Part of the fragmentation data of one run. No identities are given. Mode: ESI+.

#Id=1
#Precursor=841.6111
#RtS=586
m/z, intensidade
279.2578, 6
744.9918, 6
830.6572, 9
831.6751, 5
834.1409, 6
837.0671, 5
838.0341, 5
838.0818, 5
838.1407, 14
838.9497, 9
839.1648, 100
839.6672, 84
840.0674, 7

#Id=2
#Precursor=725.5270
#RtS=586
m/z, intensidade
165.1935, 3
240.8465, 3
269.8874, 3
298.9283, 3
327.9714, 3
337.3151, 4
346.3603, 3
381.3456, 4
400.4344, 3
685.8737, 2
707.0888, 3
714.4890, 7
714.9984, 6
715.5001, 3
717.4637, 3
721.7768, 24
722.7800, 84
723.0108, 100
723.5095, 67
723.7839, 40
724.0139, 35

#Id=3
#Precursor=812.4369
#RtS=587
m/z, intensidade
105.0975, 32
111.1127, 45
116.1525, 22
123.1183, 29
126.0181, 10
129.1337, 30
177.2020, 100
178.2060, 16
201.2381, 58
211.2237, 13
228.2697, 10
253.0357, 10
273.3394, 25
274.3428, 14
275.3385, 10
298.9288, 10
351.4348, 10
377.4336, 46
378.4406, 16
401.4690, 36
473.5729, 39
474.5720, 10
495.5599, 13
501.5892, 12
577.6616, 22
601.6997, 20
602.7117, 13
674.8085, 24
706.7991, 15
777.8946, 15
778.8985, 13
795.9208, 35
796.9150, 15
809.2061, 14
810.1199, 40
810.1863, 18

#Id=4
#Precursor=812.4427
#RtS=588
m/z, intensidade
101.1246, 13
105.0982, 28
111.1125, 43
129.1336, 21
145.1914, 13
177.2023, 100
178.2053, 16
180.2249, 12
201.2371, 43
202.2410, 13
227.0940, 24
231.2118, 12
273.3410, 35
377.4314, 37
378.4482, 19
401.4703, 40
402.4734, 19
473.5695, 24
481.6560, 13
507.5729, 13
539.7037, 12
577.6666, 29
601.7010, 41
602.6964, 17
705.7806, 14
710.8620, 15
777.8845, 20
778.8943, 17
795.9156, 33
796.9325, 22
797.9292, 14
809.0530, 13
809.1096, 14
810.1169, 24
810.1794, 14
810.2195, 17

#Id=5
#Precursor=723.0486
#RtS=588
m/z, intensidade
115.1468, 6
116.1496, 1
117.1259, 4
173.2058, 5
174.2073, 2
175.1871, 2
177.1455, 3
231.2663, 3
233.2457, 4
240.7708, 1
283.3514, 14
284.3549, 3
337.2101, 2
365.2500, 1
381.2344, 2
382.2311, 2
399.3030, 2
405.4463, 1
411.4958, 1
429.4379, 1
502.5374, 1
506.5036, 1
599.4693, 2
714.2661, 5
714.7679, 2
715.2749, 1
716.7381, 1
717.2323, 1
720.7856, 2
720.8609, 7
721.2816, 1
721.5485, 100

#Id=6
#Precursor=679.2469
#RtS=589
m/z, intensidade
115.1451, 2
151.1524, 2
163.1691, 2
186.1827, 2
216.9931, 2
227.2523, 2
236.2546, 2
240.7597, 2
267.2543, 2
283.3492, 8
284.3547, 4
290.3075, 2
298.8324, 2
323.4027, 4
327.8642, 2
337.2103, 63
338.2132, 7
339.2121, 2
360.3975, 3
361.3476, 3
362.3518, 2
365.1989, 3
365.2498, 100
366.2553, 27
367.2580, 7
379.3711, 5
383.2658, 3
400.4317, 2
504.5320, 2
646.8110, 2
663.6655, 3
664.6642, 2
664.8323, 2
675.8012, 3
676.8347, 4
677.2541, 3

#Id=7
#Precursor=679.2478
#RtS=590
m/z, intensidade
115.1150, 2
141.1119, 2
153.0610, 2
159.0789, 1
175.1338, 3
178.1258, 2
186.1308, 2
203.1049, 2
211.1478, 2
213.9536, 2
231.1956, 2
233.1776, 2
243.1714, 2
249.2088, 2
269.7104, 2
272.1975, 2
283.2621, 6
284.2602, 2
308.2695, 3
337.1034, 64
338.1064, 15
358.7791, 2
362.2407, 2
365.1338, 100
366.1385, 20
367.1388, 8
378.8997, 2
379.2487, 2
388.2878, 2
426.3278, 2
463.3720, 3
483.8494, 2
634.4543, 2
676.5114, 2
676.6069, 2
677.6081, 3

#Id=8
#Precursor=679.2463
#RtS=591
m/z, intensidade
92.0663, 2
143.0899, 2
173.1469, 2
182.0933, 2
205.1586, 1
209.1130, 1
227.1802, 2
233.1796, 2
262.1336, 2
269.7233, 1
272.1934, 2
280.2698, 1
283.2615, 6
284.2698, 2
290.2289, 2
298.7413, 2
320.2450, 2
327.7709, 2
335.2532, 2
337.1031, 53
337.3898, 1
338.1068, 10
339.1093, 3
361.2334, 1
365.1330, 100
366.1371, 20
367.1408, 5
383.1452, 2
405.3238, 2
411.3708, 2
444.8288, 2
570.9364, 2
593.4547, 2
656.0382, 2
676.6100, 3
677.5233, 4

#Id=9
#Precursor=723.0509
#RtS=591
m/z, intensidade
115.1103, 6
117.0893, 4
173.1517, 6
175.1307, 2
177.0892, 2
201.1686, 2
226.9512, 2
231.1908, 2
233.1711, 4
234.1765, 2
270.6972, 2
283.2612, 14
284.2614, 6
294.9492, 2
337.1001, 4
345.1272, 2
365.1301, 3
381.1062, 5
382.1101, 2
399.1732, 4
411.3553, 4
412.3715, 2
545.2265, 2
599.2808, 3
600.2865, 2
714.0348, 2
719.5204, 2
719.8842, 2
720.5358, 2
720.6367, 10
721.3188, 100
721.5153, 2
723.0532, 34

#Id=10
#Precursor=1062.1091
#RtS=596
m/z, intensidade
112.0848, 24
125.0585, 8
129.0744, 11
141.1125, 100
141.1510, 9
142.1145, 15
143.0874, 9
155.0819, 8
237.1214, 9
251.0412, 10
297.1519, 9
300.1824, 8
302.1180, 8
345.0688, 9
358.1876, 10
381.7840, 8
462.1055, 10
527.6103, 9
529.0315, 8
553.5408, 8
582.7733, 9
583.2293, 10
605.0311, 8
614.6147, 10
617.2792, 13
635.0295, 8
639.5818, 9
698.6326, 12
706.8334, 8
826.4287, 9
852.7782, 10
867.0854, 8
924.1502, 8
949.9053, 8
963.7179, 9
1059.7705, 9

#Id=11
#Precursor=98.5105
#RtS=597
m/z, intensidade
89.0053, 40
89.8968, 29
90.0075, 100
91.0068, 35
95.9348, 31

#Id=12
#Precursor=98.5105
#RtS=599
m/z, intensidade
89.0083, 51
90.0074, 100

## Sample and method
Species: Homo sapiens
Instrument: maXis
Preparation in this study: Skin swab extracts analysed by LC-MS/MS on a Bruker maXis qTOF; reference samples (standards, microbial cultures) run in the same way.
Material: skin swab
Data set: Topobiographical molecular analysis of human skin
